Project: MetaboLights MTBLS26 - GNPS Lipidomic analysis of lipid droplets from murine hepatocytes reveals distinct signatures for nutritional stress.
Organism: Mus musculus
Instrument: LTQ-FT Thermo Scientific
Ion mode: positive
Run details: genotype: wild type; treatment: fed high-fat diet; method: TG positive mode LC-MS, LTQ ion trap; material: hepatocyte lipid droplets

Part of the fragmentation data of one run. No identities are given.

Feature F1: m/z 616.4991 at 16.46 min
359.184 / 100
360.189 / 45
361.285 / 32
303.156 / 27
337.281 / 20
333.255 / 16
313.252 / 13
335.259 / 13
339.231 / 11
362.294 / 9

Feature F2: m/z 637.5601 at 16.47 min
602.427 / 100
620.441 / 71
619.853 / 17
338.205 / 14
340.250 / 11
339.248 / 11
337.226 / 10
311.298 / 2
601.601 / 2

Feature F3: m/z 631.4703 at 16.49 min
487.302 / 100
465.296 / 38
349.311 / 11
327.259 / 5
613.412 / 3
562.931 / 2

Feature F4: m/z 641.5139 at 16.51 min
359.130 / 100
361.283 / 37
341.219 / 34
303.210 / 29
339.373 / 23
337.184 / 21
383.120 / 19
384.166 / 19
342.227 / 15
367.300 / 13

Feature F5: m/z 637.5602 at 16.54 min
602.428 / 100
620.484 / 75
619.976 / 28
340.347 / 16
338.180 / 15
337.194 / 12
339.321 / 12
602.933 / 5
568.765 / 2

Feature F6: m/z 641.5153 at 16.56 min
359.180 / 100
361.173 / 34
303.158 / 26
337.314 / 21
341.231 / 20
339.328 / 20
384.271 / 14
367.249 / 9
383.270 / 9
342.342 / 8

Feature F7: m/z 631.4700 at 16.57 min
487.280 / 100
465.343 / 27
349.132 / 18
327.338 / 6

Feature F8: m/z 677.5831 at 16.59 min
355.243 / 100
356.250 / 77
516.398 / 59
287.330 / 59
631.365 / 29
608.850 / 24
609.861 / 19
288.305 / 15
488.402 / 15
202.197 / 15

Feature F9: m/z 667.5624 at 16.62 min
311.241 / 100
312.328 / 21
368.282 / 16
367.292 / 13
650.485 / 12
329.248 / 12
328.124 / 10
327.133 / 7
385.377 / 5
632.469 / 5

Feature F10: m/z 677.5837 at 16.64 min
660.281 / 100
355.269 / 69
356.302 / 62
516.435 / 42
288.237 / 16
269.132 / 14
287.219 / 12
515.382 / 11
407.260 / 10
327.272 / 10

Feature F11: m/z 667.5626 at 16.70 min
311.290 / 100
312.338 / 24
367.213 / 16
368.147 / 14
385.258 / 12
384.268 / 11
353.192 / 9
411.190 / 7
383.321 / 7
329.267 / 7

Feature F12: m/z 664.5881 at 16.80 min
608.264 / 100
647.511 / 59
646.568 / 28
629.442 / 18
367.395 / 18
365.283 / 18
607.469 / 17
552.291 / 14
601.501 / 8
619.444 / 8

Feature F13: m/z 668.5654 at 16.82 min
311.262 / 100
312.303 / 54
369.339 / 38
395.281 / 30
283.273 / 26
397.392 / 17
651.433 / 16
577.486 / 14
393.097 / 10
368.252 / 10

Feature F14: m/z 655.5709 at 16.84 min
466.479 / 100
586.885 / 66
494.348 / 57
638.416 / 54
511.223 / 48
356.279 / 45
465.467 / 38
343.193 / 34
349.053 / 28
355.162 / 26

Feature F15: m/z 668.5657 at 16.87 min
311.201 / 100
312.340 / 79
369.198 / 45
283.307 / 28
395.376 / 21
385.213 / 15
367.291 / 12
339.315 / 10
531.845 / 10
361.290 / 10

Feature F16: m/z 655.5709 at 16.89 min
355.394 / 100
494.526 / 70
566.919 / 48
356.233 / 46
638.515 / 45
327.400 / 42
518.582 / 40
466.266 / 38
587.759 / 37
587.111 / 37

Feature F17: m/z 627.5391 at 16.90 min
466.330 / 100
465.383 / 51
327.207 / 19
328.176 / 14
610.276 / 12
609.293 / 3

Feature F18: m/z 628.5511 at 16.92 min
466.350 / 100
467.332 / 69
465.341 / 31
328.218 / 20
327.217 / 18
611.330 / 15
329.213 / 9
610.344 / 9
355.292 / 4
439.348 / 2

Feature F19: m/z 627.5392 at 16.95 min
466.342 / 100
465.382 / 59
327.198 / 21
328.207 / 14
610.362 / 11
609.436 / 4

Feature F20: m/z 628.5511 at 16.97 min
466.316 / 100
467.334 / 70
465.308 / 26
328.193 / 21
327.187 / 17
611.472 / 11
610.405 / 10
329.211 / 8
355.269 / 3

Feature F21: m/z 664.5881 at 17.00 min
608.256 / 100
647.407 / 94
629.402 / 26
552.319 / 21
367.397 / 18
365.300 / 9
601.620 / 7
596.953 / 6
595.695 / 6
528.718 / 6

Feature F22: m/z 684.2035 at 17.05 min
428.941 / 100
340.967 / 34
354.995 / 21
266.952 / 5
281.028 / 4
221.054 / 3
444.933 / 3
206.984 / 2

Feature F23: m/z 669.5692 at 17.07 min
311.212 / 100
651.349 / 65
341.333 / 56
313.183 / 49
339.182 / 38
369.197 / 33
370.249 / 33
532.633 / 32
600.775 / 32
386.306 / 27

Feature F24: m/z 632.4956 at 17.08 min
488.292 / 100
487.291 / 77
466.302 / 33
465.303 / 24
349.174 / 19
350.240 / 15
327.159 / 7
328.295 / 3

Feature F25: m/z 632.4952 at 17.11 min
488.318 / 100
487.322 / 69
466.357 / 29
465.360 / 25
349.159 / 16
350.194 / 12
327.200 / 5
328.261 / 3

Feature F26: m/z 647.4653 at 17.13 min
628.433 / 100
629.622 / 21
578.685 / 20
511.501 / 10
630.286 / 7
264.142 / 5
553.680 / 4
572.499 / 4
286.950 / 4
579.233 / 4

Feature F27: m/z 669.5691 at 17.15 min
311.302 / 100
313.317 / 71
341.353 / 66
312.319 / 62
600.714 / 59
651.394 / 52
387.330 / 37
532.915 / 35
339.375 / 35
331.273 / 33

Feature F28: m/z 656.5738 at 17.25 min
383.222 / 100
467.308 / 51
587.913 / 16
639.497 / 15
495.514 / 13
530.749 / 13
588.474 / 10
523.903 / 8
439.252 / 6
355.092 / 6

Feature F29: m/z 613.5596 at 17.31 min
356.990 / 100
578.429 / 55
314.337 / 53
358.012 / 51
313.210 / 47
355.967 / 44
340.367 / 39
339.294 / 33
595.976 / 28
544.842 / 26

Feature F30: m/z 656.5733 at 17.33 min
383.155 / 100
467.299 / 73
587.703 / 20
520.806 / 14
588.773 / 13
355.065 / 11
563.268 / 8
495.369 / 7
156.171 / 7
519.912 / 6

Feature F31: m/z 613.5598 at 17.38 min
578.476 / 100
357.108 / 69
358.011 / 67
356.064 / 62
596.496 / 54
313.284 / 43
339.146 / 41
340.370 / 38
544.730 / 33
314.337 / 26

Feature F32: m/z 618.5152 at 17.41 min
361.228 / 100
362.196 / 60
339.250 / 28
313.250 / 23
340.358 / 23
335.263 / 22
336.292 / 15
314.328 / 14
305.108 / 13
306.331 / 8

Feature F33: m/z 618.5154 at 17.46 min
361.200 / 100
362.292 / 53
339.208 / 37
313.224 / 27
340.331 / 18
335.285 / 16
336.180 / 14
314.338 / 10
305.143 / 10
306.269 / 5

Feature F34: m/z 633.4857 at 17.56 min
488.349 / 100
616.366 / 59
615.472 / 57
323.178 / 33
351.358 / 29
564.768 / 19
565.862 / 17
489.549 / 17
467.383 / 16
321.371 / 16

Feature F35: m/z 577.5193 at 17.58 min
265.210 / 100
313.196 / 31
239.040 / 30
247.209 / 30
321.226 / 12
149.144 / 11
503.346 / 10
135.098 / 9
151.141 / 7
163.211 / 6

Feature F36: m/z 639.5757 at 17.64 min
604.435 / 100
340.271 / 61
622.509 / 60
339.247 / 60
621.930 / 39
342.147 / 8
341.334 / 7
338.380 / 3
366.332 / 2
571.940 / 2

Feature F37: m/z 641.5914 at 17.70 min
480.401 / 100
342.331 / 84
466.421 / 83
624.507 / 82
341.309 / 76
479.348 / 69
465.311 / 36
368.171 / 30
367.219 / 27
623.499 / 19

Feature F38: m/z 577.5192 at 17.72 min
265.194 / 100
313.205 / 39
247.187 / 31
239.079 / 31
321.287 / 14
503.493 / 12
149.158 / 11
137.127 / 7
165.115 / 7
151.184 / 7

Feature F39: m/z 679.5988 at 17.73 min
662.433 / 100
633.118 / 60
633.657 / 53
355.349 / 49
490.691 / 46
518.264 / 40
619.231 / 18
464.408 / 14
463.125 / 13
615.683 / 12

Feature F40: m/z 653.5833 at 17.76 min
355.393 / 100
636.381 / 80
635.856 / 53
491.316 / 49
584.770 / 39
608.467 / 38
590.538 / 28
380.137 / 27
492.198 / 22
516.813 / 21

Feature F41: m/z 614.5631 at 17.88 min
579.449 / 100
597.171 / 98
341.213 / 83
453.316 / 56
314.239 / 48
340.247 / 42
315.349 / 35
313.283 / 31
339.305 / 25
597.708 / 24

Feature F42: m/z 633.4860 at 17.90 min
489.415 / 100
467.344 / 58
564.880 / 41
461.418 / 41
615.493 / 23
497.050 / 17
349.267 / 17
377.415 / 14
488.590 / 13
351.146 / 11

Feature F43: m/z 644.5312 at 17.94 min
361.183 / 100
362.239 / 74
339.246 / 52
340.269 / 25
305.152 / 23
306.200 / 8
359.241 / 7
360.144 / 6
625.824 / 2

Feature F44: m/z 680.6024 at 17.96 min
663.483 / 100
381.207 / 70
407.300 / 67
634.556 / 62
662.982 / 61
383.202 / 60
491.500 / 60
409.371 / 45
575.412 / 34
620.097 / 29

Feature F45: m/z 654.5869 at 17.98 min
465.289 / 100
493.418 / 77
355.175 / 52
637.103 / 12
381.265 / 10
637.645 / 9
327.302 / 6
479.430 / 5
383.233 / 4
518.101 / 4

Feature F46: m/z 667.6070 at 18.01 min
383.286 / 100
327.243 / 50
311.311 / 27
341.274 / 21
367.314 / 12
312.269 / 9
368.331 / 9
650.061 / 9
363.288 / 8
650.603 / 7

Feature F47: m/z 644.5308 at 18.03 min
361.183 / 100
362.207 / 53
339.211 / 51
340.244 / 28
305.094 / 18
306.173 / 10
360.184 / 9
359.195 / 8
303.245 / 3
626.640 / 2

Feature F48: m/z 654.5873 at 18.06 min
493.329 / 100
465.325 / 88
355.227 / 41
637.448 / 15
381.330 / 6
383.273 / 4
327.237 / 3
619.625 / 3

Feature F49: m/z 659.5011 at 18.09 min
515.385 / 100
487.203 / 94
493.312 / 57
377.290 / 57
522.820 / 22
355.224 / 21
642.192 / 19
465.550 / 18
507.820 / 7
483.080 / 5

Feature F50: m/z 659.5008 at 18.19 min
515.341 / 100
487.384 / 70
493.408 / 29
465.311 / 23
377.275 / 22
355.328 / 8
642.244 / 6
641.520 / 5
591.614 / 4
405.366 / 2

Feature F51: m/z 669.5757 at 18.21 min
359.258 / 100
387.323 / 53
385.308 / 41
361.264 / 40
331.252 / 36
303.290 / 19
367.214 / 18
339.249 / 17
600.730 / 16
370.336 / 15

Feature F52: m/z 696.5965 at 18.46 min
577.248 / 100
397.297 / 83
311.355 / 75
423.392 / 73
628.871 / 42
627.836 / 36
425.480 / 30
679.610 / 26
577.885 / 26
453.520 / 21

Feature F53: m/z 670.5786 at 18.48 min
397.336 / 100
602.223 / 67
534.855 / 54
386.267 / 45
601.443 / 37
481.688 / 34
385.287 / 33
602.840 / 31
533.765 / 27
653.253 / 25

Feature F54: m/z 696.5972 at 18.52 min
423.396 / 100
577.516 / 81
397.455 / 80
627.719 / 34
453.393 / 23
549.514 / 19
559.677 / 17
451.396 / 15
679.465 / 15
628.955 / 14

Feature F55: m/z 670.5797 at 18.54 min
397.284 / 100
386.228 / 64
602.800 / 40
361.288 / 23
388.459 / 22
661.625 / 20
495.452 / 16
653.544 / 15
313.130 / 13
624.954 / 12

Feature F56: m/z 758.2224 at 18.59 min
280.988 / 100
502.811 / 41
428.982 / 26
340.951 / 18
354.977 / 9
265.008 / 7
415.038 / 6
298.767 / 6
267.081 / 5
248.933 / 5

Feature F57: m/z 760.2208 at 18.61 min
281.029 / 100
283.007 / 56
281.998 / 44
504.962 / 41
430.936 / 21
428.974 / 19
502.911 / 17
503.891 / 15
429.994 / 15
342.958 / 15

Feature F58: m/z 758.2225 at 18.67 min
280.987 / 100
502.870 / 34
428.964 / 29
340.954 / 18
355.064 / 7
414.942 / 7
265.038 / 6
298.859 / 5
249.039 / 5
221.134 / 4

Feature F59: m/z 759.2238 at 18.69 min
281.023 / 100
282.010 / 46
503.890 / 32
502.882 / 23
428.944 / 20
429.932 / 19
341.001 / 14
341.956 / 11
264.872 / 7
355.142 / 7

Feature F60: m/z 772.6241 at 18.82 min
197.084 / 100
727.624 / 68
636.702 / 16
704.646 / 14
709.539 / 13
755.595 / 11
526.549 / 10
353.318 / 10
531.500 / 9
291.232 / 9

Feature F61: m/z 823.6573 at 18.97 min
764.513 / 100
551.305 / 33
549.473 / 23
552.585 / 18
523.611 / 16
685.109 / 13
509.314 / 8
806.642 / 7
577.643 / 7
805.865 / 5

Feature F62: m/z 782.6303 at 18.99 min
437.296 / 100
621.370 / 36
765.458 / 32
311.310 / 22
511.295 / 20
293.294 / 16
463.435 / 12
461.321 / 9
201.246 / 8
439.373 / 5

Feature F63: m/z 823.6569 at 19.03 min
764.453 / 100
549.440 / 79
550.512 / 66
754.700 / 43
578.671 / 30
577.496 / 25
523.499 / 21
737.408 / 10
715.489 / 10
686.866 / 8

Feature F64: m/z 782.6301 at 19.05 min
437.296 / 100
765.518 / 36
511.298 / 28
621.496 / 21
293.294 / 15
311.295 / 13
439.346 / 9
201.129 / 6
461.382 / 6
509.371 / 4

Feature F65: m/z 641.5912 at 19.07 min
342.332 / 100
341.294 / 96
624.445 / 45
368.297 / 36
606.515 / 26
340.356 / 24
572.576 / 22
504.701 / 20
339.305 / 17
573.605 / 14

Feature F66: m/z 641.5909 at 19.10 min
341.336 / 100
342.359 / 92
624.381 / 64
367.284 / 54
606.511 / 45
368.410 / 38
572.781 / 25
573.864 / 23
283.304 / 20
623.606 / 16

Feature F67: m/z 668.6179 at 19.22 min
369.314 / 100
311.309 / 43
507.393 / 40
651.458 / 38
493.252 / 30
633.587 / 24
341.296 / 22
479.284 / 22
395.294 / 22
283.196 / 21

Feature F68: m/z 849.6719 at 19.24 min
575.425 / 100
576.578 / 85
781.790 / 35
831.472 / 18
713.224 / 13
551.561 / 13
832.628 / 13
713.779 / 12
577.646 / 11
477.494 / 9

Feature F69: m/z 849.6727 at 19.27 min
576.506 / 100
575.536 / 91
831.714 / 42
578.672 / 28
577.503 / 28
552.440 / 16
549.952 / 14
603.405 / 11
245.226 / 11
561.416 / 9

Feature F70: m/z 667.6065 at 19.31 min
368.278 / 100
650.407 / 85
367.283 / 49
632.642 / 41
340.290 / 25
530.813 / 18
339.163 / 16
599.837 / 11
312.249 / 10
311.226 / 8

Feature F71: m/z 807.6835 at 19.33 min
487.276 / 100
463.312 / 57
791.492 / 55
647.374 / 33
201.115 / 30
465.410 / 18
287.260 / 14
269.262 / 13
511.339 / 9
489.453 / 7

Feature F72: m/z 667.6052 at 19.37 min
650.482 / 100
368.431 / 85
632.576 / 76
367.268 / 71
340.367 / 32
370.099 / 28
339.358 / 26
467.499 / 16
599.561 / 14
600.227 / 12

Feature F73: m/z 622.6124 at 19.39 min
554.731 / 100
604.400 / 60
486.796 / 51
529.539 / 17
576.820 / 16
587.631 / 11
575.871 / 8
485.873 / 8
605.112 / 7
313.043 / 6

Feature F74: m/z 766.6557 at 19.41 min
493.312 / 100
467.327 / 59
577.408 / 30
749.362 / 4

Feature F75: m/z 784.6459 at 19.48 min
463.279 / 100
767.522 / 80
623.443 / 44
287.283 / 17
487.382 / 16
749.503 / 15
269.170 / 11
465.380 / 5
549.463 / 5
201.218 / 4

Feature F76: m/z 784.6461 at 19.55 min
463.302 / 100
767.462 / 82
623.412 / 40
287.160 / 22
487.288 / 16
749.589 / 11
269.144 / 9
337.361 / 7
465.304 / 6
201.165 / 5

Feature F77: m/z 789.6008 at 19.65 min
645.437 / 100
509.271 / 88
485.248 / 60
533.241 / 13
463.343 / 8
623.489 / 7
644.870 / 5
327.236 / 5
487.349 / 5
337.306 / 4

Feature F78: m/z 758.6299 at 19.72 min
437.284 / 100
741.410 / 41
597.371 / 33
439.294 / 31
287.163 / 26
487.367 / 26
269.164 / 16
281.024 / 13
201.035 / 8
485.391 / 7

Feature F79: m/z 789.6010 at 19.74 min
645.411 / 100
509.276 / 59
533.314 / 42
485.283 / 40
461.341 / 17
351.259 / 12
623.493 / 8
463.377 / 7
439.373 / 5
327.027 / 4

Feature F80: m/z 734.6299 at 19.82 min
573.380 / 100
463.259 / 74
717.371 / 46
437.288 / 39
699.499 / 8
465.400 / 7
461.415 / 5
439.283 / 4
717.880 / 3
573.933 / 3

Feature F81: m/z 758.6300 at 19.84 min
437.290 / 100
439.293 / 66
741.466 / 52
597.420 / 36
281.106 / 28
487.392 / 27
287.259 / 26
285.174 / 17
269.271 / 13
267.177 / 12

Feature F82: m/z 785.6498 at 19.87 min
439.288 / 100
767.510 / 27
311.194 / 20
623.426 / 20
463.280 / 17
511.353 / 14
293.207 / 13
440.306 / 13
768.410 / 10
313.218 / 4

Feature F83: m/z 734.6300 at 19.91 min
573.431 / 100
463.290 / 78
717.412 / 46
437.278 / 39
699.475 / 9
439.297 / 9
465.399 / 8
461.300 / 8
435.361 / 3
261.207 / 3

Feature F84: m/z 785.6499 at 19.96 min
439.280 / 100
311.184 / 20
767.519 / 19
623.387 / 16
511.292 / 15
293.182 / 14
440.296 / 14
768.530 / 6
463.259 / 5
313.248 / 4

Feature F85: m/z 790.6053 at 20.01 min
533.293 / 100
645.442 / 84
351.177 / 43
461.294 / 42
646.442 / 37
534.310 / 33
439.307 / 14
623.451 / 10
462.269 / 10
352.198 / 9

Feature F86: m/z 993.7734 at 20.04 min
674.418 / 100
976.639 / 39
648.343 / 30
390.238 / 18
364.378 / 12
267.212 / 9
311.308 / 5
293.256 / 3
673.786 / 2
285.304 / 2

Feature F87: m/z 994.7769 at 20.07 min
675.394 / 100
674.438 / 72
977.625 / 65
649.449 / 28
648.370 / 23
390.267 / 16
364.269 / 14
391.347 / 10
976.654 / 7
267.295 / 7

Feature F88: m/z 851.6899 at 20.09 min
577.420 / 100
578.603 / 21
551.422 / 18
552.427 / 11
791.331 / 6
576.683 / 5
833.532 / 5
367.270 / 4
739.769 / 4
623.503 / 3

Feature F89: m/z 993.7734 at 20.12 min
674.432 / 100
976.605 / 39
648.434 / 30
390.302 / 21
364.239 / 12
267.183 / 6
676.643 / 4
285.248 / 3
293.330 / 3
958.409 / 3

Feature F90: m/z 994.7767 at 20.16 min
675.397 / 100
977.619 / 65
674.482 / 63
649.430 / 30
648.459 / 20
390.247 / 17
364.240 / 13
391.350 / 12
267.248 / 8
365.316 / 7

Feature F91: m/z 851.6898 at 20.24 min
577.575 / 100
551.490 / 40
578.376 / 18
834.994 / 7
552.499 / 7
784.087 / 6
833.772 / 5
553.687 / 4
792.591 / 4
314.124 / 4

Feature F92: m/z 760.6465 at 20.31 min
439.278 / 100
743.412 / 48
287.177 / 30
599.417 / 28
487.308 / 20
269.189 / 16
313.235 / 5
203.151 / 5
201.096 / 4
725.507 / 4

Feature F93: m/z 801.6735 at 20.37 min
732.694 / 100
454.415 / 94
664.798 / 56
733.682 / 33
755.466 / 31
453.689 / 30
544.543 / 27
783.007 / 24
638.379 / 23
518.409 / 23

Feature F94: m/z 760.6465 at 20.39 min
439.311 / 100
743.439 / 34
287.182 / 33
599.405 / 23
487.276 / 20
269.158 / 16
203.151 / 5
313.195 / 5
201.103 / 4
725.663 / 3

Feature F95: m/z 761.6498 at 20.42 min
439.286 / 100
287.192 / 31
743.383 / 31
487.295 / 20
599.394 / 18
269.180 / 14
440.299 / 12
744.453 / 7
600.326 / 5
203.139 / 5

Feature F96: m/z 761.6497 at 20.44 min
439.309 / 100
287.194 / 32
743.408 / 31
487.281 / 20
599.449 / 20
269.187 / 15
440.326 / 15
744.349 / 9
203.142 / 5
313.215 / 4

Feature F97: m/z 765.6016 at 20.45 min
509.237 / 100
621.365 / 81
461.296 / 36
439.425 / 12
327.158 / 9
313.191 / 7
599.507 / 6
487.269 / 4
621.943 / 2
201.064 / 2

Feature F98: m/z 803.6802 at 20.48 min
533.377 / 100
659.437 / 68
475.523 / 24
453.519 / 16
351.151 / 16
734.736 / 16
645.473 / 14
666.651 / 9
735.319 / 5
786.495 / 5

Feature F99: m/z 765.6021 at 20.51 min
509.278 / 100
621.389 / 90
461.280 / 39
439.267 / 12
327.159 / 9
313.264 / 8
599.433 / 7
487.272 / 5
201.170 / 3

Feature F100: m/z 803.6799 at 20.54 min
659.552 / 100
533.296 / 49
351.215 / 32
547.369 / 30
645.506 / 25
453.412 / 12
637.681 / 9
666.865 / 8
475.503 / 7
718.595 / 6
